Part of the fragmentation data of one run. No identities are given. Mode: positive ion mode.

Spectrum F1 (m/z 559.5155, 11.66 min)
{(76.955, 41%) (102.129, 30%) (173.131, 27%) (181.779, 26%) (203.768, 26%) (242.297, 28%) (325.035, 29%) (337.162, 27%) (363.855, 35%) (385.216, 30%) (417.362, 30%) (502.070, 29%) (515.321, 63%) (517.402, 36%) (518.374, 32%) (534.112, 27%) (557.433, 34%) (559.514, 100%)}

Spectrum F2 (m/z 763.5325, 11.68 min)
{(118.093, 13%) (233.173, 15%) (238.150, 16%) (282.130, 14%) (297.102, 13%) (306.137, 14%) (385.740, 14%) (395.226, 27%) (437.201, 15%) (520.344, 15%) (608.467, 13%) (623.383, 13%) (650.456, 25%) (679.445, 17%) (741.194, 13%) (759.586, 22%) (761.517, 48%) (763.533, 100%)}

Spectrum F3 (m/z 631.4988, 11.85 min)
{(324.204, 12%) (357.164, 18%) (418.136, 10%) (418.256, 41%) (419.257, 14%) (474.315, 74%) (475.317, 52%) (521.162, 10%) (530.378, 84%) (531.377, 58%) (531.426, 12%) (532.384, 17%) (532.475, 10%) (539.064, 10%) (586.443, 100%) (587.447, 35%) (628.776, 14%) (629.423, 14%)}

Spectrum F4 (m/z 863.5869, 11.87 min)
{(159.165, 12%) (217.087, 12%) (309.112, 11%) (309.367, 11%) (310.109, 10%) (311.110, 17%) (333.103, 11%) (368.173, 11%) (498.311, 11%) (607.463, 12%) (608.420, 11%) (686.478, 10%) (801.562, 11%) (802.547, 12%) (859.207, 10%) (861.562, 44%) (861.703, 11%) (863.587, 100%)}

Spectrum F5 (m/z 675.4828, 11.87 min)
{(191.073, 14%) (255.129, 14%) (263.877, 15%) (267.162, 15%) (273.181, 16%) (474.321, 36%) (475.319, 41%) (509.310, 15%) (530.380, 15%) (531.370, 20%) (563.359, 35%) (586.439, 27%) (592.498, 17%) (608.412, 19%) (672.322, 14%) (673.445, 15%) (673.527, 21%) (675.481, 100%)}

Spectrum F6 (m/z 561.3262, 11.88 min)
{(90.981, 15%) (110.031, 15%) (158.957, 16%) (162.080, 17%) (176.074, 16%) (276.242, 15%) (290.876, 14%) (357.152, 16%) (479.351, 14%) (515.329, 17%) (518.349, 14%) (544.403, 15%) (558.437, 17%) (559.382, 49%) (559.472, 21%) (559.519, 42%) (559.570, 15%) (561.323, 100%)}

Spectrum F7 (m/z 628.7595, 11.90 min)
{(117.091, 10%) (175.135, 23%) (186.124, 10%) (273.183, 10%) (375.319, 10%) (474.316, 22%) (475.308, 11%) (513.502, 11%) (530.372, 24%) (530.442, 11%) (531.382, 18%) (555.463, 11%) (578.404, 10%) (586.438, 100%) (587.437, 33%) (625.383, 15%) (626.424, 11%) (628.755, 17%)}

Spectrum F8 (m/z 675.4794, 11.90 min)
{(107.968, 16%) (161.121, 13%) (177.085, 15%) (219.124, 13%) (265.144, 16%) (338.365, 14%) (350.223, 24%) (409.026, 13%) (475.314, 31%) (548.765, 16%) (563.362, 15%) (567.413, 15%) (592.487, 27%) (614.455, 21%) (614.487, 22%) (672.519, 21%) (673.939, 15%) (675.483, 100%)}

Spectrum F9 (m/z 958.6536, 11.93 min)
{(186.125, 15%) (200.121, 15%) (229.146, 12%) (258.152, 13%) (261.176, 12%) (284.907, 19%) (291.871, 10%) (335.219, 13%) (397.021, 11%) (428.225, 11%) (462.237, 12%) (581.064, 13%) (655.146, 12%) (757.543, 13%) (760.572, 13%) (899.646, 11%) (956.638, 19%) (958.658, 100%)}

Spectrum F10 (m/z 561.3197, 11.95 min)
{(175.040, 17%) (184.890, 16%) (249.252, 19%) (267.261, 17%) (282.277, 20%) (326.189, 16%) (419.312, 18%) (457.269, 18%) (457.331, 16%) (515.322, 28%) (516.325, 16%) (523.390, 18%) (527.409, 18%) (533.944, 16%) (558.149, 16%) (559.379, 100%) (559.518, 53%) (561.324, 99%)}

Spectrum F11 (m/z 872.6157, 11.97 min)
{(115.075, 13%) (174.120, 16%) (184.126, 18%) (218.185, 14%) (229.137, 15%) (287.186, 14%) (323.123, 16%) (323.351, 13%) (374.232, 13%) (389.189, 13%) (491.312, 13%) (496.299, 13%) (508.386, 14%) (831.865, 14%) (868.566, 16%) (869.563, 14%) (870.596, 20%) (872.623, 100%)}

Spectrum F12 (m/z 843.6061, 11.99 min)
{(87.041, 7%) (117.090, 7%) (287.181, 8%) (321.276, 8%) (369.153, 7%) (450.852, 6%) (503.328, 6%) (519.326, 7%) (617.819, 6%) (621.050, 7%) (650.476, 6%) (728.938, 6%) (761.607, 8%) (762.612, 13%) (783.594, 7%) (784.594, 6%) (788.608, 8%) (843.605, 100%)}

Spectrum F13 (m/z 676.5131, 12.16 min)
{(107.966, 36%) (153.052, 38%) (175.130, 38%) (282.304, 35%) (301.212, 35%) (352.253, 34%) (374.243, 34%) (418.884, 33%) (442.371, 37%) (483.385, 35%) (504.354, 32%) (525.406, 33%) (567.311, 40%) (585.018, 32%) (594.504, 70%) (616.495, 36%) (641.924, 35%) (676.520, 100%)}

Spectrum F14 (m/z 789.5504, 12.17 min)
{(158.125, 19%) (209.087, 18%) (218.916, 17%) (245.985, 16%) (297.110, 17%) (317.752, 17%) (376.188, 21%) (414.303, 17%) (452.078, 18%) (618.436, 24%) (635.411, 19%) (760.516, 16%) (785.715, 17%) (786.530, 28%) (786.549, 17%) (786.572, 36%) (787.020, 26%) (789.553, 100%)}

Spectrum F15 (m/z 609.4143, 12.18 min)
{(101.067, 13%) (123.942, 14%) (132.111, 15%) (195.119, 13%) (200.121, 31%) (200.950, 13%) (245.084, 13%) (261.167, 13%) (281.289, 14%) (345.160, 12%) (372.981, 15%) (404.975, 13%) (468.302, 17%) (479.269, 23%) (540.359, 13%) (603.391, 13%) (606.384, 29%) (609.417, 100%)}

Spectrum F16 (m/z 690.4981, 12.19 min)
{(97.102, 26%) (175.128, 22%) (205.152, 29%) (209.112, 26%) (216.919, 36%) (249.118, 23%) (307.219, 26%) (371.190, 26%) (420.287, 27%) (427.799, 22%) (436.896, 23%) (465.249, 38%) (533.464, 23%) (569.546, 24%) (577.365, 31%) (622.471, 22%) (638.067, 30%) (690.493, 100%)}

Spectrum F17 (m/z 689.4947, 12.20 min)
{(117.090, 8%) (225.042, 7%) (231.092, 7%) (249.184, 8%) (425.278, 8%) (429.070, 7%) (569.835, 8%) (576.522, 8%) (577.372, 22%) (578.367, 13%) (578.442, 10%) (633.415, 8%) (685.440, 11%) (686.421, 20%) (686.433, 7%) (686.451, 17%) (687.557, 9%) (689.500, 100%)}

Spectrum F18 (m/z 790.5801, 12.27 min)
{(215.067, 6%) (225.105, 6%) (280.077, 6%) (394.185, 9%) (521.194, 6%) (544.077, 6%) (598.893, 6%) (618.456, 9%) (619.438, 7%) (628.328, 6%) (640.390, 6%) (678.454, 6%) (714.359, 6%) (731.522, 6%) (786.582, 14%) (787.591, 23%) (788.499, 9%) (790.580, 100%)}

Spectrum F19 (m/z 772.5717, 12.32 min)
{(122.071, 15%) (162.046, 13%) (181.078, 13%) (189.083, 16%) (211.095, 17%) (216.915, 13%) (245.097, 13%) (294.153, 13%) (301.097, 14%) (336.223, 26%) (391.283, 30%) (397.284, 15%) (430.926, 13%) (520.364, 13%) (530.301, 13%) (770.504, 16%) (770.563, 16%) (772.575, 100%)}

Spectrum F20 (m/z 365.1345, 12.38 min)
{(90.972, 51%) (124.116, 70%) (162.049, 66%) (162.988, 83%) (174.007, 100%) (183.183, 76%) (226.942, 79%) (227.023, 61%) (227.188, 76%) (349.151, 41%) (349.311, 53%) (363.151, 63%) (365.135, 93%)}

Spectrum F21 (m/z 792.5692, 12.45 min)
{(130.166, 12%) (235.096, 19%) (279.082, 17%) (297.095, 15%) (348.176, 15%) (352.222, 12%) (617.398, 13%) (618.435, 16%) (676.472, 19%) (677.417, 13%) (729.544, 15%) (730.534, 13%) (731.540, 17%) (759.052, 13%) (788.582, 44%) (789.542, 100%) (790.551, 82%) (792.561, 51%)}

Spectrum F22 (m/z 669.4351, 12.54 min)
{(139.038, 7%) (216.922, 7%) (221.041, 11%) (226.949, 10%) (241.069, 19%) (277.199, 7%) (283.258, 8%) (297.137, 7%) (308.677, 8%) (311.291, 26%) (312.042, 8%) (313.135, 7%) (469.162, 8%) (536.350, 8%) (646.419, 9%) (662.602, 7%) (667.485, 18%) (669.435, 100%)}

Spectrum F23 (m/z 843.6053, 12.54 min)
{(87.047, 7%) (99.082, 8%) (226.959, 5%) (230.968, 5%) (235.159, 5%) (297.317, 5%) (350.878, 5%) (361.201, 5%) (369.178, 6%) (417.207, 6%) (428.991, 6%) (430.916, 5%) (537.331, 6%) (783.589, 16%) (784.592, 19%) (785.581, 6%) (840.632, 15%) (843.606, 100%)}

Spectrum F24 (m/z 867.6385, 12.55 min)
{(175.135, 20%) (196.128, 22%) (219.992, 16%) (293.698, 15%) (301.151, 17%) (362.163, 20%) (371.163, 15%) (392.262, 28%) (420.172, 16%) (519.357, 28%) (519.421, 16%) (521.391, 25%) (592.797, 17%) (632.894, 17%) (655.376, 17%) (863.571, 21%) (865.626, 19%) (867.641, 100%)}

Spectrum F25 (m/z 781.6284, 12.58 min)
{(131.161, 41%) (173.149, 69%) (242.288, 31%) (279.077, 28%) (290.143, 60%) (292.149, 28%) (297.094, 40%) (318.133, 33%) (336.141, 100%) (337.149, 32%) (535.330, 29%) (589.793, 30%) (591.390, 30%) (592.395, 30%) (647.447, 38%) (672.437, 46%) (777.537, 29%) (779.520, 32%)}

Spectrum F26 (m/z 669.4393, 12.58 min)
{(108.083, 2%) (141.055, 2%) (176.065, 2%) (221.043, 4%) (226.957, 2%) (239.048, 2%) (239.732, 2%) (271.175, 3%) (311.292, 3%) (371.238, 2%) (385.227, 2%) (405.855, 2%) (536.344, 3%) (586.540, 2%) (606.416, 2%) (624.073, 2%) (642.926, 2%) (669.438, 100%)}

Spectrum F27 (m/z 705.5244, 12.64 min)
{(96.922, 13%) (101.029, 12%) (151.103, 13%) (221.147, 12%) (226.952, 12%) (228.152, 13%) (233.231, 12%) (261.186, 16%) (305.209, 11%) (374.750, 13%) (427.244, 12%) (532.372, 11%) (645.507, 17%) (664.479, 12%) (669.443, 25%) (702.544, 22%) (703.510, 21%) (705.526, 100%)}

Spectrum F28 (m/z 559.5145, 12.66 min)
{(158.962, 41%) (216.916, 52%) (343.095, 35%) (347.769, 35%) (351.997, 33%) (357.210, 41%) (435.153, 35%) (438.485, 35%) (441.433, 35%) (445.318, 40%) (455.455, 36%) (515.342, 39%) (516.317, 38%) (519.402, 38%) (557.363, 35%) (557.436, 43%) (557.495, 36%) (559.511, 100%)}

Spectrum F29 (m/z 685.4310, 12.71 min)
{(117.091, 26%) (173.149, 19%) (177.058, 21%) (226.949, 20%) (239.056, 32%) (241.066, 20%) (296.992, 19%) (327.235, 17%) (352.802, 19%) (452.316, 19%) (513.344, 19%) (539.352, 18%) (577.371, 56%) (681.513, 17%) (683.428, 51%) (683.528, 34%) (683.575, 20%) (685.431, 100%)}

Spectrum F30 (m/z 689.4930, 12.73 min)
{(134.091, 8%) (158.978, 8%) (176.064, 8%) (227.122, 7%) (232.889, 7%) (245.073, 8%) (535.329, 10%) (577.366, 34%) (578.365, 9%) (579.392, 11%) (592.464, 8%) (646.927, 8%) (647.457, 9%) (685.982, 12%) (686.423, 13%) (687.439, 11%) (687.534, 12%) (689.493, 100%)}

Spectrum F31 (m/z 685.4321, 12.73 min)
{(111.046, 19%) (115.113, 17%) (133.083, 18%) (177.060, 19%) (186.122, 19%) (197.086, 20%) (226.954, 45%) (328.926, 21%) (465.247, 28%) (485.569, 17%) (553.317, 17%) (577.375, 17%) (610.887, 19%) (620.966, 17%) (683.148, 19%) (683.424, 80%) (683.498, 35%) (685.429, 100%)}

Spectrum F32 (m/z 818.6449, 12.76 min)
{(87.047, 15%) (214.155, 13%) (216.927, 14%) (226.954, 12%) (237.107, 15%) (242.287, 12%) (262.141, 13%) (279.048, 12%) (300.096, 12%) (302.207, 13%) (306.135, 12%) (325.894, 14%) (477.030, 13%) (706.518, 27%) (797.550, 12%) (815.014, 14%) (816.533, 12%) (818.648, 100%)}

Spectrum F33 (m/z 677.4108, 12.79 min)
{(112.086, 9%) (133.086, 11%) (135.003, 11%) (158.963, 10%) (216.928, 13%) (243.939, 10%) (251.186, 9%) (283.259, 11%) (304.011, 9%) (413.140, 11%) (470.153, 10%) (525.344, 11%) (545.463, 10%) (608.190, 12%) (627.555, 10%) (662.464, 10%) (675.865, 10%) (677.407, 100%)}

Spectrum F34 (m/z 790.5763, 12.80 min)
{(233.157, 10%) (234.090, 9%) (331.698, 10%) (354.166, 10%) (464.257, 11%) (530.771, 10%) (537.394, 13%) (538.395, 12%) (678.445, 10%) (679.452, 9%) (727.615, 9%) (735.670, 10%) (760.293, 10%) (782.388, 9%) (786.582, 12%) (787.602, 14%) (788.604, 10%) (790.576, 100%)}

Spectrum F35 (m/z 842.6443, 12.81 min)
{(134.018, 17%) (157.121, 15%) (158.964, 16%) (175.035, 15%) (176.128, 15%) (200.124, 12%) (203.128, 25%) (213.008, 15%) (226.949, 23%) (229.140, 20%) (244.169, 15%) (488.312, 12%) (500.970, 13%) (699.636, 14%) (827.915, 12%) (830.033, 13%) (840.625, 27%) (842.644, 100%)}

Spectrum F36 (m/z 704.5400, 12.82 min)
{(190.121, 15%) (191.123, 13%) (245.117, 22%) (276.160, 15%) (286.141, 77%) (287.145, 13%) (304.151, 52%) (322.163, 100%) (323.171, 22%) (350.159, 54%) (434.289, 46%) (435.288, 17%) (462.279, 46%) (463.282, 20%) (574.402, 20%) (592.413, 29%) (645.510, 15%) (704.531, 55%)}

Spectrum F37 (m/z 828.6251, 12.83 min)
{(87.973, 14%) (107.973, 13%) (139.100, 12%) (157.118, 12%) (292.176, 12%) (336.979, 15%) (345.092, 14%) (391.280, 25%) (410.255, 11%) (537.387, 28%) (537.435, 15%) (538.393, 24%) (576.433, 22%) (733.761, 14%) (788.006, 18%) (824.519, 13%) (826.638, 12%) (828.631, 100%)}

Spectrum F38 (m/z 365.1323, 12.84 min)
{(90.975, 71%) (117.103, 64%) (121.077, 47%) (151.124, 54%) (161.012, 66%) (183.180, 87%) (184.163, 64%) (190.851, 54%) (209.068, 57%) (235.136, 37%) (241.038, 73%) (301.174, 100%) (353.391, 91%) (363.100, 66%) (363.187, 63%)}

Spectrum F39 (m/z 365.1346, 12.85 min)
{(74.048, 94%) (81.071, 100%) (90.976, 61%) (92.056, 62%) (97.095, 85%) (130.157, 61%) (162.015, 98%) (184.183, 55%) (195.088, 85%) (200.230, 56%) (253.067, 74%) (284.290, 73%) (307.093, 39%)}

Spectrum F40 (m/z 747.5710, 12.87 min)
{(87.043, 8%) (158.966, 6%) (176.997, 7%) (177.119, 8%) (241.067, 7%) (427.420, 6%) (506.310, 6%) (521.297, 9%) (537.406, 8%) (633.432, 12%) (635.455, 13%) (637.494, 6%) (639.578, 7%) (660.628, 6%) (691.191, 6%) (745.430, 6%) (745.554, 61%) (747.569, 100%)}

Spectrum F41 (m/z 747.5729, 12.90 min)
{(76.873, 6%) (198.953, 7%) (250.100, 5%) (255.162, 5%) (261.080, 5%) (374.191, 5%) (387.755, 5%) (407.378, 5%) (411.195, 6%) (537.391, 6%) (590.195, 6%) (633.433, 8%) (635.451, 12%) (737.364, 5%) (744.821, 7%) (745.201, 8%) (745.560, 35%) (747.573, 100%)}

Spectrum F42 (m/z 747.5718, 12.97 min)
{(85.072, 5%) (175.137, 9%) (551.317, 12%) (552.313, 5%) (553.332, 5%) (593.169, 5%) (607.382, 8%) (608.399, 18%) (612.502, 6%) (635.445, 16%) (636.438, 8%) (646.803, 5%) (663.455, 6%) (663.536, 5%) (664.462, 5%) (737.046, 6%) (745.556, 25%) (747.575, 100%)}

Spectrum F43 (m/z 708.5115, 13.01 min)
{(286.142, 9%) (322.164, 9%) (350.159, 8%) (434.285, 9%) (435.291, 6%) (495.266, 61%) (496.269, 19%) (551.327, 100%) (552.333, 33%) (553.331, 15%) (607.391, 85%) (608.394, 48%) (609.398, 15%) (663.453, 77%) (664.454, 49%) (664.532, 6%) (665.458, 7%) (705.540, 12%)}

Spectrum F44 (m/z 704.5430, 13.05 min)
{(190.122, 15%) (276.152, 8%) (286.149, 15%) (304.153, 10%) (322.163, 29%) (434.279, 10%) (439.208, 9%) (462.287, 16%) (495.266, 44%) (496.270, 13%) (551.330, 84%) (592.426, 11%) (607.391, 67%) (608.392, 40%) (663.456, 100%) (664.463, 22%) (701.409, 24%) (702.409, 21%)}

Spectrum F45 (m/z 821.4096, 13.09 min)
{(156.097, 5%) (156.141, 5%) (157.174, 5%) (158.105, 7%) (158.192, 5%) (162.107, 4%) (200.118, 5%) (273.196, 5%) (458.320, 4%) (647.963, 4%) (661.462, 5%) (685.435, 100%) (685.560, 5%) (686.289, 4%) (686.440, 39%) (686.554, 5%) (687.444, 20%) (688.454, 8%)}

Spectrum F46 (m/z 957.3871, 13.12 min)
{(90.974, 11%) (115.077, 12%) (158.964, 12%) (226.950, 100%) (261.154, 9%) (293.170, 10%) (294.179, 11%) (294.933, 34%) (295.161, 11%) (295.927, 13%) (296.291, 13%) (296.979, 11%) (297.163, 9%) (301.220, 12%) (548.960, 13%) (685.437, 18%) (686.431, 17%) (754.434, 9%)}

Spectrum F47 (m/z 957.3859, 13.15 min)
{(87.042, 8%) (90.978, 9%) (158.015, 7%) (158.966, 15%) (226.951, 100%) (228.954, 9%) (233.176, 9%) (290.194, 8%) (291.112, 9%) (294.937, 14%) (299.168, 8%) (319.205, 9%) (446.943, 8%) (685.434, 33%) (686.431, 11%) (687.439, 10%) (688.439, 8%) (704.099, 7%)}

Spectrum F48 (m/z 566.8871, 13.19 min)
{(71.001, 8%) (114.855, 7%) (158.965, 34%) (159.962, 6%) (169.962, 7%) (200.861, 7%) (226.950, 100%) (227.953, 7%) (228.951, 16%) (282.276, 6%) (294.928, 6%) (305.087, 6%) (335.883, 8%) (362.922, 6%) (493.143, 6%) (526.977, 6%) (563.391, 7%) (564.608, 10%)}

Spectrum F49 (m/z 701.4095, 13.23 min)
{(149.074, 12%) (158.962, 13%) (186.891, 8%) (190.973, 9%) (226.951, 100%) (228.011, 9%) (228.965, 9%) (273.262, 9%) (295.935, 15%) (313.988, 9%) (362.920, 11%) (377.279, 9%) (427.150, 9%) (430.908, 13%) (495.264, 14%) (496.252, 9%) (607.371, 8%) (701.408, 81%)}

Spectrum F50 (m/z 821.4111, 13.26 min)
{(90.976, 11%) (156.039, 12%) (156.139, 27%) (157.082, 32%) (159.124, 12%) (165.117, 11%) (172.019, 11%) (225.882, 11%) (226.955, 18%) (342.908, 12%) (344.360, 11%) (456.041, 15%) (546.714, 12%) (617.789, 11%) (630.693, 12%) (685.437, 100%) (686.440, 46%) (804.388, 13%)}

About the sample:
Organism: Staphylococcus aureus
Acquired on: maXis
Preparation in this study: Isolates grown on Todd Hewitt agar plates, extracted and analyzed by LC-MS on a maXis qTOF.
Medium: Todd Hewitt agar
Material: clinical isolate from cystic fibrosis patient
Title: CF Strains Todd Hewitt Agar
MassIVE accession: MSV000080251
